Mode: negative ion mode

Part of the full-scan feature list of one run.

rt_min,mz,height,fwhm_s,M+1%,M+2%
1.58,158.892,3.9e1,88,-,-
1.58,246.936,3.5e1,45,-,-
1.58,304.783,3.1e1,9,-,-
1.60,146.898,2.7e1,14,-,-
1.65,248.937,3.7e1,15,-,-
1.65,302.785,2.5e1,10,-,-
1.67,161.890,3.6e1,16,-,-
1.67,250.944,3.6e1,10,-,-
1.70,161.894,3.9e1,7,-,-
1.75,304.788,2.7e1,7,-,-
1.80,436.042,8.8e1,4,-,-
1.85,248.940,3.8e1,43,-,-
1.92,250.941,2.7e1,9,-,-
1.94,164.893,4.4e1,69,-,-
1.94,161.892,4.2e1,15,-,-
1.94,246.936,2.8e1,5,-,-
1.96,450.051,2.0e3,4,22,23
1.96,551.983,4.6e1,4,-,-
1.96,653.896,3.3e1,6,-,-
2.01,250.944,3.6e1,11,-,-
2.04,466.047,3.0e1,5,-,-
2.06,146.898,3.0e1,64,-,-
2.06,304.784,2.5e1,39,-,-
2.21,156.893,3.5e1,13,-,-
2.35,418.087,6.3e1,3,-,-
2.36,481.057,8.5e2,3,-,-
2.36,122.970,3.8e1,19,-,-
2.45,160.891,4.8e1,16,-,-
2.45,156.896,4.0e1,9,-,-
2.45,144.896,2.8e1,11,-,-
2.52,246.942,2.5e1,11,-,-
2.55,479.037,1.7e2,4,-,-
2.57,477.027,1.6e2,5,24,-
2.60,161.893,4.3e1,39,-,-
2.62,250.940,3.2e1,17,-,-
2.70,158.894,3.4e1,6,-,-
2.74,541.054,3.8e1,5,-,-
2.75,495.068,2.8e3,3,27,20
2.75,162.892,7.8e1,35,-,-
2.77,160.892,5.2e1,16,-,-
2.77,122.968,5.1e1,12,-,-
2.79,158.892,3.2e1,14,-,-
2.81,436.039,3.2e2,28,-,-
2.81,122.971,5.5e1,8,-,-
2.82,534.009,2.3e2,4,-,-
2.82,536.005,1.4e2,4,-,-
2.82,538.000,3.8e1,6,-,-
2.84,478.079,3.0e3,5,-,-
2.84,613.177,4.0e2,3,38,-
2.87,533.149,5.0e1,3,-,-
2.89,437.042,7.0e1,21,-,-
2.92,709.312,6.1e1,3,-,-
2.92,248.937,2.9e1,9,-,-
3.04,421.048,3.4e3,8,-,-
3.04,841.099,2.9e3,3,31,35
3.04,1318.074,2.9e3,5,48,86
3.04,420.360,2.3e3,5,-,-
3.04,500.005,2.1e3,3,19,23
3.04,421.938,1.7e3,4,22,-
3.04,421.350,1.5e3,6,-,-
3.04,422.359,1.2e3,3,-,-
3.04,421.783,5.9e2,3,-,-
3.04,420.789,5.2e2,3,-,-
3.04,921.057,3.9e2,3,-,-
3.04,424.045,3.7e2,5,-,-
3.04,422.777,3.5e2,4,-,-
3.04,178.034,3.2e2,4,-,-
3.04,968.977,3.1e2,4,-,-
3.04,259.011,3.0e2,4,-,-
3.04,761.143,2.7e2,5,-,-
3.04,241.001,2.7e2,3,-,-
3.04,582.102,2.4e2,3,18,-
3.04,423.355,2.4e2,4,-,-
3.04,388.037,2.4e2,5,-,-
3.04,545.929,2.1e2,8,-,-
3.04,274.990,1.7e2,4,-,-
3.04,883.028,1.7e2,6,-,-
3.04,885.021,1.5e2,5,-,-
3.04,892.026,1.3e2,4,-,-
3.04,900.022,1.1e2,6,-,-
3.04,865.073,1.0e2,7,-,-
3.04,1334.075,7.9e1,6,-,-
3.04,1336.068,6.9e1,6,-,-
3.04,1741.135,6.5e1,4,-,-
3.04,423.605,5.3e1,4,-,-
3.04,224.003,4.1e1,4,-,-
3.04,1165.189,3.8e1,4,-,-
3.06,1316.076,7.9e2,5,75,-
3.06,894.013,5.4e2,5,-,-
3.06,889.024,3.7e2,4,-,-
3.06,452.028,3.3e2,8,-,-
3.06,887.022,2.9e2,5,-,-
3.06,543.934,1.2e2,5,-,-
3.06,438.040,1.1e2,11,-,-
3.06,437.051,9.3e1,7,-,-
3.06,992.988,7.8e1,4,-,-
3.06,372.040,7.2e1,6,-,-
3.06,879.063,4.1e1,5,50,-
3.08,897.018,6.9e2,7,-,-
3.08,547.929,3.0e2,5,20,53
